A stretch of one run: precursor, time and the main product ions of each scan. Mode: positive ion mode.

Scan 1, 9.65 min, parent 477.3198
# Very strong, >50%
477.318
# Strong, 20-50%
311.293
# Medium, 5-20%
119.085, 123.122, 129.979, 133.107, 136.075, 137.132, 153.059, 154.055, 163.113, 167.185, 172.061, 193.048, 195.186, 197.188, 208.142, 243.192, 253.075, 259.125, 267.060, 283.259, 305.177, 306.184, 312.294, 348.273, 365.190, 475.395

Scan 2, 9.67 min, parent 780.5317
# Very strong, >50%
551.327, 607.394, 663.455, 664.457
# Strong, 20-50%
608.397, 665.459
# Medium, 5-20%
101.060, 118.090, 122.099, 139.078, 145.090, 261.189, 338.135, 393.213, 413.307, 452.190, 477.325, 493.312, 495.273, 496.271, 552.334, 553.326, 591.617, 719.408, 776.462, 777.467, 778.483, 778.608

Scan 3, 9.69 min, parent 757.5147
# Very strong, >50%
186.129, 757.513
# Strong, 20-50%
132.102, 244.166, 664.465, 686.439, 755.516
# Medium, 5-20%
115.077, 207.151, 215.142, 233.178, 264.183, 291.217, 337.148, 340.173, 340.211, 424.733, 441.395, 569.232, 580.490, 588.372, 650.474, 663.460, 680.461, 685.432, 697.592, 737.503, 755.007

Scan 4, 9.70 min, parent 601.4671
# Very strong, >50%
601.466
# Medium, 5-20%
185.884, 210.117, 214.005, 217.085, 220.179, 236.139, 236.169, 282.173, 301.135, 326.115, 331.178, 349.272, 407.238, 431.222, 433.363, 457.281, 496.743, 507.362, 542.385, 558.390, 559.076, 560.388, 561.895, 563.428, 579.236, 582.523, 599.421

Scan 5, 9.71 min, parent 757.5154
# Very strong, >50%
757.510
# Strong, 20-50%
117.090, 132.101, 157.105, 215.144, 273.183, 291.210
# Medium, 5-20%
87.046, 99.077, 101.095, 175.137, 186.125, 244.159, 276.994, 280.158, 302.713, 331.221, 340.227, 380.181, 389.245, 447.289, 502.225, 554.361, 664.454, 685.434, 686.436, 735.561, 755.522

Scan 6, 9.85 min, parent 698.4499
# Very strong, >50%
87.046, 698.453
# Strong, 20-50%
200.123, 203.128, 413.260
# Medium, 5-20%
87.064, 117.095, 145.086, 146.091, 167.167, 180.111, 197.079, 257.256, 258.157, 316.211, 398.241, 415.252, 415.281, 427.252, 475.370, 487.339, 553.333, 561.497, 573.367, 595.379, 654.424, 695.459, 696.467

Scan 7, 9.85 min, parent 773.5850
# Very strong, >50%
773.588
# Medium, 5-20%
87.048, 111.061, 115.071, 132.109, 171.001, 175.133, 188.138, 189.083, 219.173, 295.962, 312.039, 338.171, 356.141, 356.982, 357.173, 379.207, 423.169, 455.302, 479.357, 498.996, 615.304, 621.454, 628.516, 639.382, 660.464, 686.442, 771.467

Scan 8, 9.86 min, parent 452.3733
# Very strong, >50%
413.266
# Strong, 20-50%
150.093, 301.141
# Medium, 5-20%
136.113, 147.112, 149.135, 164.113, 171.002, 176.063, 182.119, 189.017, 189.074, 189.857, 210.109, 217.116, 217.198, 228.128, 302.144, 312.331, 339.063, 362.911, 398.302, 412.288, 414.265, 421.253, 422.069, 435.364, 450.406

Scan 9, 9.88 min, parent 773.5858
# Very strong, >50%
773.585
# Strong, 20-50%
219.173
# Medium, 5-20%
114.063, 117.095, 163.108, 174.957, 175.136, 194.124, 204.985, 205.107, 214.007, 220.183, 265.170, 281.135, 333.123, 340.137, 341.168, 381.223, 384.759, 424.237, 495.335, 498.344, 509.381, 511.369, 605.868, 685.444, 712.431
# Weak, <5%
118.091

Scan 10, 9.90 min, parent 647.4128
# Very strong, >50%
647.412
# Strong, 20-50%
413.263, 475.263, 535.293, 645.440
# Medium, 5-20%
117.089, 159.144, 185.887, 195.005, 205.078, 221.150, 233.248, 235.132, 235.177, 260.137, 263.127, 267.139, 281.134, 281.168, 282.181, 291.230, 306.131, 319.269, 348.217, 414.203, 532.287, 536.279, 588.414

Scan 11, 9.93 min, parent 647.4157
# Very strong, >50%
647.416
# Strong, 20-50%
281.134, 299.147
# Medium, 5-20%
99.077, 128.039, 153.018, 196.070, 235.132, 275.095, 278.139, 283.186, 305.170, 331.210, 361.227, 368.350, 374.280, 393.267, 412.309, 413.267, 475.268, 477.348, 492.315, 509.372, 587.390, 594.899, 617.900, 644.413, 645.429

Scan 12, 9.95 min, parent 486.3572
# Very strong, >50%
374.230, 486.357
# Medium, 5-20%
97.104, 127.038, 131.051, 159.114, 171.136, 181.090, 186.050, 244.133, 261.073, 262.033, 285.812, 289.199, 292.233, 317.150, 321.123, 336.128, 342.908, 349.309, 373.193, 375.230, 377.184, 378.198, 385.146, 468.461, 470.464, 484.372

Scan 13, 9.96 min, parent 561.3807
# Very strong, >50%
237.111, 559.381, 561.379
# Strong, 20-50%
386.231, 449.249, 498.353, 558.451, 559.513
# Medium, 5-20%
107.053, 113.042, 119.085, 157.087, 184.886, 188.149, 205.170, 229.153, 235.120, 238.141, 252.121, 291.167, 387.170, 451.266, 452.299, 527.813, 536.360, 541.289, 558.385, 559.445

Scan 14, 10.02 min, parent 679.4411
# Very strong, >50%
679.440
# Strong, 20-50%
186.124, 338.345, 339.344, 577.451, 607.390, 637.479, 663.448, 664.456, 677.422
# Medium, 5-20%
49.059, 177.120, 229.138, 258.170, 328.010, 332.928, 341.396, 393.264, 423.282, 424.303, 446.174, 465.319, 477.334, 479.375, 535.473, 580.429, 608.397, 677.575

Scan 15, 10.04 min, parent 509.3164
# Very strong, >50%
509.315
# Medium, 5-20%
85.093, 111.047, 131.063, 135.123, 139.123, 141.076, 153.050, 167.109, 171.025, 176.070, 184.894, 249.053, 256.256, 268.815, 269.301, 277.293, 336.059, 343.826, 377.217, 378.274, 447.356, 449.186, 451.202, 465.326, 469.357, 469.388, 475.380

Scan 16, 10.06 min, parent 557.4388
# Very strong, >50%
557.439
# Weak, <5%
87.044, 175.031, 205.048, 219.189, 233.119, 233.225, 237.106, 237.130, 242.861, 269.167, 297.147, 308.224, 316.226, 346.792, 368.382, 417.326, 429.339, 438.178, 461.423, 462.688, 470.758, 495.341, 538.476, 553.250, 554.500, 555.382, 555.448

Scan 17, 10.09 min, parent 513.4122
# Very strong, >50%
513.412
# Weak, <5%
89.060, 123.118, 151.037, 161.028, 176.061, 195.050, 202.080, 221.150, 252.878, 266.203, 269.146, 283.260, 286.837, 302.979, 346.169, 353.325, 356.156, 358.975, 363.854, 381.800, 394.411, 397.928, 405.923, 453.805, 493.942, 510.325, 511.407

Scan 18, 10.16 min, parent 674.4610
# Very strong, >50%
674.461
# Strong, 20-50%
239.093, 294.133, 335.220, 391.280, 421.256, 477.325
# Medium, 5-20%
76.882, 120.041, 175.033, 219.077, 244.133, 285.113, 290.171, 295.141, 312.147, 313.162, 335.144, 361.237, 373.281, 392.283, 478.317, 563.360, 585.598, 614.436, 617.408, 647.188, 672.445

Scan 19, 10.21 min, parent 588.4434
# Very strong, >50%
177.089, 193.121
# Strong, 20-50%
211.062, 213.075, 309.209, 479.264, 531.369
# Medium, 5-20%
149.061, 178.092, 193.050, 195.066, 267.122, 284.809, 307.113, 310.212, 335.221, 336.216, 337.237, 338.242, 391.246, 391.281, 392.289, 418.233, 419.241, 476.299, 497.400, 532.369, 549.417

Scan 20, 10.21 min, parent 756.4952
# Very strong, >50%
754.534, 756.498
# Strong, 20-50%
258.164, 331.233
# Medium, 5-20%
87.105, 99.083, 185.132, 186.139, 190.900, 200.124, 201.144, 204.123, 208.946, 215.163, 229.143, 273.196, 291.221, 319.206, 351.196, 399.211, 409.252, 429.278, 482.313, 512.372, 561.231, 591.372, 663.464, 754.001

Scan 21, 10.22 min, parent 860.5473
# Very strong, >50%
860.547
# Strong, 20-50%
858.531
# Medium, 5-20%
157.104, 229.077, 243.046, 299.133, 378.191, 378.232, 379.194, 380.171, 475.968, 484.309, 494.384, 527.296, 536.971, 581.246, 583.376, 626.851, 691.445, 693.449, 741.520, 774.117, 774.637, 785.736, 800.521, 801.545, 857.581, 858.313

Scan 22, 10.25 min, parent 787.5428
# Very strong, >50%
787.541
# Strong, 20-50%
308.151, 323.159, 727.516
# Medium, 5-20%
98.074, 129.069, 139.115, 140.069, 163.110, 184.895, 195.001, 196.014, 258.168, 284.812, 294.124, 303.190, 309.127, 312.108, 316.239, 382.216, 443.192, 444.737, 453.208, 592.408, 594.443, 663.454, 728.533, 756.475

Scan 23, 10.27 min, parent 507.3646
# Very strong, >50%
507.363
# Strong, 20-50%
395.242, 505.346
# Medium, 5-20%
115.077, 149.033, 162.056, 175.032, 176.071, 184.888, 193.039, 193.064, 211.064, 237.022, 281.101, 323.223, 340.984, 341.410, 393.223, 431.849, 441.332, 447.362, 449.289, 450.288, 451.348, 465.311, 467.329, 504.285, 504.441

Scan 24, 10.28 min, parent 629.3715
# Very strong, >50%
432.235, 629.371
# Strong, 20-50%
239.055, 431.250, 433.239, 544.358, 627.428
# Medium, 5-20%
88.112, 131.085, 132.108, 136.918, 191.149, 195.166, 199.132, 225.072, 248.979, 276.124, 351.224, 404.266, 501.089, 501.384, 503.821, 517.371, 520.311, 527.035, 589.383, 590.436, 625.523

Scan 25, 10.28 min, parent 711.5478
# Very strong, >50%
308.149
# Strong, 20-50%
280.159, 496.267, 551.338, 607.393, 608.396, 663.456, 664.461, 708.499
# Medium, 5-20%
132.101, 183.062, 228.106, 245.177, 251.091, 261.132, 294.174, 309.153, 366.208, 377.169, 382.229, 421.297, 475.291, 485.351, 552.338, 598.350, 604.351, 609.410, 632.538

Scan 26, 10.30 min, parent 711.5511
# Very strong, >50%
308.148, 607.383, 663.456
# Strong, 20-50%
290.135, 309.150, 551.326, 552.321, 608.398, 663.503, 664.451, 708.487, 709.517
# Medium, 5-20%
99.047, 108.090, 117.093, 130.160, 132.101, 164.006, 167.983, 176.068, 211.059, 251.102, 300.238, 456.293, 481.793, 496.275, 707.498, 709.471

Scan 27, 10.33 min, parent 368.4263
# Very strong, >50%
368.428
# Medium, 5-20%
107.082, 134.955, 137.135, 139.139, 183.187, 184.172, 184.894, 213.142, 243.007, 268.264, 320.044, 323.993, 324.321, 325.327
# Weak, <5%
94.005, 166.164, 173.103, 184.200, 311.180, 325.164, 350.358

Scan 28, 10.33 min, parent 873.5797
# Very strong, >50%
873.568
# Medium, 5-20%
164.921, 165.952, 226.952, 277.170, 320.382, 326.047, 371.168, 468.960, 505.363, 509.462, 536.319, 542.732, 552.286, 567.333, 575.497, 592.381, 602.463, 605.431, 676.919, 678.456, 686.459, 701.357, 767.959, 813.568, 821.476, 842.415, 870.549

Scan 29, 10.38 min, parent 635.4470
# Very strong, >50%
633.435, 635.452
# Strong, 20-50%
363.173, 521.309, 523.327
# Medium, 5-20%
117.091, 133.086, 147.129, 157.086, 203.127, 241.076, 248.998, 293.909, 357.297, 409.188, 411.255, 418.251, 419.240, 460.295, 482.373, 497.286, 505.319, 522.306, 523.388, 524.325, 590.450, 593.366, 632.363

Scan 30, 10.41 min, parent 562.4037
# Very strong, >50%
307.110, 363.173, 419.234
# Strong, 20-50%
251.047, 282.283, 308.114, 364.178
# Medium, 5-20%
86.099, 132.992, 135.080, 181.949, 207.056, 227.108, 299.307, 310.308, 358.366, 364.223, 420.241, 475.298, 476.296, 515.314, 539.832, 551.240, 555.093, 559.395, 559.515, 560.380, 560.514

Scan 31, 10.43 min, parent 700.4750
# Very strong, >50%
700.475
# Strong, 20-50%
640.466, 697.511, 698.944
# Medium, 5-20%
163.110, 175.149, 191.075, 196.867, 203.102, 227.090, 230.048, 246.121, 265.134, 285.102, 311.075, 318.967, 320.147, 321.152, 324.179, 325.142, 328.348, 376.198, 417.229, 528.357, 562.489, 585.525, 588.346, 698.521

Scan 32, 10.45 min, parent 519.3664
# Very strong, >50%
519.366
# Strong, 20-50%
407.242
# Medium, 5-20%
132.120, 135.006, 163.146, 169.090, 174.051, 207.099, 226.952, 250.149, 251.042, 253.178, 255.172, 257.119, 271.188, 277.117, 295.116, 306.178, 307.110, 308.113, 363.174, 408.247, 448.124, 477.337, 512.704, 516.357, 517.338, 517.385

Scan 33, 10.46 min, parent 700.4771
# Very strong, >50%
700.476
# Strong, 20-50%
302.135, 320.149, 641.455
# Medium, 5-20%
87.044, 115.084, 162.049, 195.133, 208.894, 221.083, 228.137, 236.099, 239.084, 256.158, 287.137, 317.875, 322.160, 339.155, 371.183, 419.260, 445.284, 590.366, 640.455, 697.516, 697.660, 698.457, 698.516, 698.961

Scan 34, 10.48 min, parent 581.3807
# Very strong, >50%
282.275, 497.276, 581.383
# Strong, 20-50%
84.045, 173.919, 207.116, 264.123, 325.210, 415.349, 469.257
# Medium, 5-20%
146.912, 175.036, 188.100, 208.942, 222.141, 241.076, 310.317, 313.280, 315.218, 316.136, 359.872, 400.733, 453.309, 466.281, 477.161, 496.482, 540.335, 544.404

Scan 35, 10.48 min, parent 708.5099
# Very strong, >50%
663.451
# Strong, 20-50%
305.149, 551.322, 607.389, 664.452, 705.457, 706.491
# Medium, 5-20%
120.968, 157.122, 164.003, 165.100, 206.136, 226.955, 246.152, 256.078, 325.131, 345.177, 366.966, 377.934, 452.350, 495.260, 549.486, 571.464, 593.328, 608.400, 609.126, 609.400, 705.521

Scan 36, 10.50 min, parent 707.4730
# Very strong, >50%
707.473
# Strong, 20-50%
663.451
# Medium, 5-20%
87.050, 118.093, 236.175, 247.148, 254.265, 285.170, 306.133, 345.178, 346.284, 382.268, 403.229, 417.402, 520.276, 551.323, 551.543, 552.343, 607.387, 608.387, 624.481, 646.464, 664.456, 681.955, 695.655, 704.524, 705.461, 705.511

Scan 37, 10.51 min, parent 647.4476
# Very strong, >50%
647.443
# Strong, 20-50%
175.031, 537.338
# Medium, 5-20%
87.048, 149.935, 162.044, 164.105, 174.095, 217.142, 263.102, 284.808, 309.121, 346.273, 348.188, 366.194, 398.278, 406.958, 430.720, 495.499, 519.361, 534.347, 535.335, 583.353, 587.535, 601.394, 620.434, 628.551, 645.447

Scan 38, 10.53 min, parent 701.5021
# Very strong, >50%
701.509
# Medium, 5-20%
135.020, 137.057, 173.100, 200.950, 226.947, 246.118, 264.187, 274.137, 309.677, 310.101, 320.147, 332.272, 383.194, 443.310, 445.276, 457.188, 459.310, 459.354, 465.999, 482.261, 574.362, 588.338, 589.023, 590.292, 590.378, 698.480, 699.459

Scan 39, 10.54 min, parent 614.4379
# Very strong, >50%
614.440
# Strong, 20-50%
390.186, 502.314, 574.302
# Medium, 5-20%
175.072, 184.092, 189.091, 211.057, 221.147, 239.050, 273.206, 284.898, 292.154, 294.234, 300.314, 309.817, 310.319, 424.319, 446.249, 471.331, 502.195, 503.319, 566.565, 575.091, 611.390, 612.429, 612.502, 612.645

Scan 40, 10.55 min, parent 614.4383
# Very strong, >50%
502.305, 614.440
# Medium, 5-20%
119.087, 132.100, 148.965, 165.057, 175.030, 177.098, 209.115, 239.056, 242.919, 267.098, 281.292, 300.295, 347.768, 350.193, 351.933, 372.206, 390.193, 429.374, 440.226, 459.374, 462.298, 559.512, 573.306, 594.893, 611.393, 612.403

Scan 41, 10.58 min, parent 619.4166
# Very strong, >50%
619.420
# Medium, 5-20%
178.094, 191.023, 209.038, 217.129, 218.213, 233.179, 238.178, 297.181, 332.210, 338.040, 370.907, 371.164, 395.169, 426.316, 433.214, 462.333, 498.264, 505.412, 507.293, 508.298, 515.329, 559.521, 579.362, 581.444, 616.452, 617.396, 617.441

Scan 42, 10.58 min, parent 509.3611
# Very strong, >50%
509.361
# Medium, 5-20%
197.210, 216.923, 216.990, 248.109, 254.262, 267.158, 282.825, 284.821, 336.795, 352.818, 361.145, 391.307, 394.775, 397.231, 398.233, 419.440, 423.051, 462.380, 463.423, 466.359, 466.939, 468.340, 469.336, 470.334, 486.351, 507.322, 507.353

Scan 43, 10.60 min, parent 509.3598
# Very strong, >50%
509.360
# Strong, 20-50%
397.234
# Medium, 5-20%
81.072, 105.075, 107.971, 132.985, 135.006, 145.092, 147.105, 173.134, 175.038, 176.065, 184.887, 201.866, 203.026, 281.176, 371.155, 379.815, 386.477, 398.245, 399.238, 421.233, 449.379, 452.774, 466.312, 467.340, 467.399, 469.323

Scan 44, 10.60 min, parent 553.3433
# Very strong, >50%
497.278
# Strong, 20-50%
498.285, 551.633
# Medium, 5-20%
95.089, 104.976, 136.082, 142.116, 163.027, 181.089, 181.957, 185.890, 216.923, 217.119, 231.210, 234.151, 235.056, 255.223, 281.913, 318.123, 384.202, 429.317, 441.212, 492.596, 499.290, 504.371, 511.418, 550.632, 553.348

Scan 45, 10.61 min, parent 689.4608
# Very strong, >50%
689.457
# Strong, 20-50%
549.485, 550.489, 685.432, 686.460
# Medium, 5-20%
83.088, 84.935, 157.129, 158.095, 186.951, 216.923, 227.096, 235.162, 242.050, 286.932, 305.188, 306.206, 417.333, 429.293, 552.501, 576.579, 645.379, 645.426, 646.373, 671.793, 683.935, 687.472, 687.529

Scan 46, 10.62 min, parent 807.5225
# Very strong, >50%
807.520
# Strong, 20-50%
311.113, 805.504
# Medium, 5-20%
155.182, 258.968, 263.089, 291.078, 292.089, 292.983, 346.161, 367.175, 370.907, 377.123, 379.222, 389.221, 413.330, 430.318, 455.306, 464.292, 474.490, 495.304, 639.231, 660.361, 748.495, 750.506, 787.488, 804.459, 805.635

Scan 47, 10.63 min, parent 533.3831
# Very strong, >50%
282.278, 533.382
# Strong, 20-50%
281.292, 421.256, 531.393
# Medium, 5-20%
86.097, 90.977, 95.087, 135.119, 142.119, 164.918, 205.195, 210.119, 211.141, 220.170, 221.182, 242.845, 266.175, 267.177, 281.314, 282.236, 282.881, 328.819, 378.299, 379.304, 381.704, 422.269, 447.354

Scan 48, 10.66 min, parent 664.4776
# Very strong, >50%
664.478
# Strong, 20-50%
87.044, 396.246, 439.200, 440.227, 510.558, 551.327, 552.355, 607.392, 661.467, 662.486
# Medium, 5-20%
125.147, 177.083, 236.142, 284.811, 363.174, 365.225, 419.228, 438.252, 441.233, 448.348, 492.333, 493.320, 508.370, 523.479, 524.484, 604.444, 608.394

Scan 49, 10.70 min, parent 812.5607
# Very strong, >50%
87.044, 200.121, 203.128, 204.135, 229.143, 705.537, 706.547, 808.526
# Strong, 20-50%
140.074, 145.084, 158.959, 175.125, 228.816, 261.172, 314.933, 315.247, 345.729, 352.238, 380.175, 403.265, 403.784, 475.285, 568.640, 680.524, 793.083, 809.524, 810.464, 812.555

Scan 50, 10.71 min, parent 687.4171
# Very strong, >50%
685.440, 687.412
# Medium, 5-20%
109.101, 125.065, 157.117, 158.964, 167.898, 182.080, 183.214, 228.086, 241.073, 262.139, 280.150, 282.287, 290.146, 301.197, 335.177, 371.240, 382.221, 402.219, 460.313, 481.807, 546.466, 549.489, 573.357, 623.433, 638.850, 640.418

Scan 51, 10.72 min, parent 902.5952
# Very strong, >50%
902.598
# Strong, 20-50%
176.068, 236.179, 242.025, 251.096, 307.136, 364.268, 366.202, 406.180, 843.567, 899.632, 900.601
# Medium, 5-20%
283.012, 284.774, 335.235, 337.119, 365.179, 385.259, 429.074, 565.236, 621.310, 663.410, 735.584, 744.469, 815.072, 821.840, 841.532, 863.074

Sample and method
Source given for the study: Homo sapiens
MS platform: maXis
Preparation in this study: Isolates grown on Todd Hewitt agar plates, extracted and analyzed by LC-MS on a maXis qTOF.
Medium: Todd Hewitt agar
Material: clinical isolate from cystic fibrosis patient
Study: CF Strains Todd Hewitt Agar
Accession: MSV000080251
